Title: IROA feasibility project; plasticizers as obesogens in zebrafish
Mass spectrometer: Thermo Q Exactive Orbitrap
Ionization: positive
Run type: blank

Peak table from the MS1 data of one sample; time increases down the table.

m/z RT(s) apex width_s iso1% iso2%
71.037 2 6.0e4 1 - -
146.515 4 1.0e5 1 - -
84.056 4 8.5e4 1 - -
86.035 4 7.8e4 1 - -
128.070 4 7.6e4 17 - -
120.015 4 1.3e5 1 - -
165.113 4 1.0e5 1 - -
143.081 4 1.3e5 1 - -
119.517 4 1.2e5 1 - -
199.998 4 8.8e4 1 - -
160.964 4 1.4e5 1 - -
87.055 4 9.4e4 1 - -
97.076 4 8.4e4 1 - -
94.065 4 4.4e4 1 - -
196.017 4 7.1e4 1 - -
130.492 4 6.8e4 1 - -
117.959 4 6.7e4 5 - -
106.520 4 6.1e4 1 - -
128.107 4 6.0e4 1 - -
128.971 5 1.2e5 2 - -
198.209 5 9.9e4 2 - -
276.896 5 9.6e4 1 - -
129.066 5 8.9e4 8 - -
125.530 5 8.1e4 2 - -
118.984 5 7.3e4 1 - -
86.060 5 4.6e4 21 - -
211.940 5 3.9e4 1 - -
192.994 5 2.9e4 1 - -
169.998 5 1.3e5 3 - -
226.974 5 9.7e4 2 - -
75.055 5 8.6e4 6 - -
128.950 5 8.1e4 12 - -
161.003 5 6.3e4 19 - -
162.002 5 5.3e4 10 - -
149.956 5 4.7e4 2 - -
184.485 5 4.7e4 4 - -
132.475 5 4.5e4 1 - -
218.984 5 4.1e4 6 - -
117.934 5 4.0e4 12 - -
170.487 5 2.9e4 2 - -
199.029 5 1.9e4 3 - -
115.050 5 9.3e4 11 - -
197.992 5 3.3e4 5 - -
116.046 5 2.6e4 6 - -
249.969 5 2.4e4 2 - -
228.975 5 1.7e4 3 - -
190.993 6 5.1e4 12 - -
266.938 6 2.0e4 3 - -
94.017 6 2.9e4 4 - -
225.912 6 2.0e4 6 - -
141.065 6 2.1e4 14 - -
94.521 6 2.1e4 4 - -
93.021 7 7.2e4 7 - -
114.066 7 3.2e4 61 - -
85.040 7 3.1e4 17 - -
97.040 7 3.1e4 13 - -
186.019 7 2.3e4 19 - -
98.539 7 1.9e4 3 - -
96.042 7 1.8e4 26 - -
114.073 7 3.9e4 8 - -
80.050 7 3.7e4 13 - -
176.953 7 1.8e4 4 - -
243.921 7 1.7e4 11 - -
172.977 7 9.1e4 19 - -
84.045 7 6.1e4 17 - -
83.536 7 5.0e4 13 - -
79.006 7 4.3e4 9 - -
80.026 7 2.6e4 9 - -
95.018 7 2.4e4 7 - -
142.086 7 2.0e4 6 - -
104.045 7 4.6e4 412 - -
127.050 7 3.3e4 13 - -
255.943 7 2.8e4 10 - -
122.060 7 1.9e4 10 - -
189.959 7 1.9e4 7 - -
190.003 8 6.3e4 18 - -
128.046 8 2.3e4 19 - -
96.056 8 1.9e4 23 - -
81.003 8 1.9e4 8 - -
95.061 8 1.8e4 16 - -
227.982 8 1.6e4 10 - -
98.060 8 1.9e4 16 - -
101.034 8 9.3e4 17 - -
108.045 8 1.8e4 14 - -
185.023 9 1.0e5 23 - -
113.034 9 6.6e4 25 - -
117.980 9 1.9e4 12 - -
161.969 9 1.2e5 25 - -
87.044 9 7.6e4 17 - -
91.542 9 3.0e4 11 - -
162.956 9 2.8e4 9 - -
217.998 9 2.7e4 7 - -
115.075 9 9.7e4 21 - -
101.059 9 8.0e4 21 - -
163.965 9 4.8e4 22 - -
126.055 9 2.0e4 13 - -
97.051 9 1.9e4 27 - -
155.987 9 1.8e4 13 - -
202.996 9 1.6e4 10 - -
86.035 10 6.5e4 12 - -
161.050 10 1.7e4 9 - -
102.055 10 9.3e4 35 - -
76.039 10 6.4e4 214 - -
83.037 10 3.6e4 12 - -
123.055 10 2.3e4 33 - -
175.988 10 2.0e4 8 - -
135.945 11 2.8e4 28 - -
174.977 11 2.5e4 15 - -
181.008 11 1.8e4 17 - -
122.037 11 1.6e4 11 - -
194.982 11 1.6e4 13 - -
122.012 11 1.6e4 22 - -
163.045 11 2.2e4 18 - -
114.971 12 5.7e4 38 - -
204.966 12 3.3e4 28 - -
88.039 12 1.1e5 23 9 -
96.002 12 8.6e4 16 - -
117.055 12 3.1e4 17 - -
107.950 12 2.2e4 23 - -
148.039 12 7.6e4 38 - -
177.135 12 3.4e4 56 - -
89.047 12 2.5e4 16 - -
113.060 13 4.4e4 27 - -
120.055 13 3.8e4 76 - -
95.001 13 2.8e4 32 - -
99.080 13 2.6e4 23 - -
200.996 13 7.5e4 27 - -
102.021 13 3.3e4 22 - -
105.045 13 1.7e4 21 - -
108.536 13 1.1e5 25 - -
203.034 13 3.5e4 26 - -
107.049 13 3.5e4 27 - -
99.044 13 3.3e4 44 - -
85.028 14 3.5e4 32 - -
131.045 14 2.0e4 73 - -
103.039 15 2.2e4 38 - -
127.075 15 1.6e4 6 - -
100.039 15 1.2e5 331 - -
112.039 15 2.6e4 33 - -
113.529 15 1.8e4 15 - -
89.060 16 2.5e4 17 - -
85.065 16 1.9e4 18 - -
119.045 16 1.9e4 63 - -
104.053 16 1.7e4 71 - -
129.055 16 1.8e4 15 - -
143.106 17 2.4e4 31 - -
115.039 17 2.1e4 30 - -
75.032 17 2.0e4 32 - -
129.091 17 3.4e4 25 - -
129.963 17 4.2e4 28 - -
103.061 18 1.8e4 5 - -
177.980 18 5.0e4 29 - -
273.954 18 1.8e4 26 - -
79.520 19 6.6e4 17 - -
104.034 19 4.1e4 123 - -
127.967 19 6.5e4 30 - -
103.061 21 1.7e4 5 - -
99.526 21 2.3e4 19 - -
157.993 21 3.1e4 25 - -
169.045 22 1.7e4 23 - -
120.029 22 1.7e4 22 - -
103.050 25 7.1e4 516 - -
142.959 25 1.9e4 3 - -
99.558 26 2.4e4 24 - -
119.060 26 1.8e4 52 - -
103.061 27 2.2e4 3 - -
90.504 27 3.3e4 12 - -
107.033 27 3.1e4 30 - -
104.523 29 2.1e4 2 - -
193.989 30 8.0e4 147 - -
130.017 32 4.0e4 21 - -
114.022 33 2.0e4 8 - -
162.034 33 1.8e4 3 - -
198.001 34 1.1e5 3 - -
152.997 34 7.2e4 3 - -
138.034 34 6.5e4 3 - -
199.029 34 4.9e4 3 - -
106.008 34 4.9e4 3 - -
166.029 34 4.5e4 3 - -
121.072 34 4.1e4 31 - -
201.992 34 3.8e4 3 - -
171.034 34 3.8e4 3 - -
134.003 34 3.5e4 3 - -
204.028 34 2.6e4 5 - -
208.954 34 2.3e4 3 - -
134.987 34 1.2e5 3 - -
161.049 34 8.6e4 3 - -
174.984 34 7.6e4 3 - -
172.018 34 5.3e4 3 - -
207.985 34 4.7e4 3 - -
184.969 34 4.5e4 3 - -
116.976 34 4.1e4 3 - -
88.981 34 3.1e4 3 - -
119.039 34 2.6e4 3 - -
147.035 34 2.5e4 1 - -
149.013 34 2.2e4 3 - -
225.996 34 2.1e4 3 - -
139.018 34 2.0e4 7 - -
173.997 34 1.9e4 3 - -
247.942 34 1.6e4 3 - -
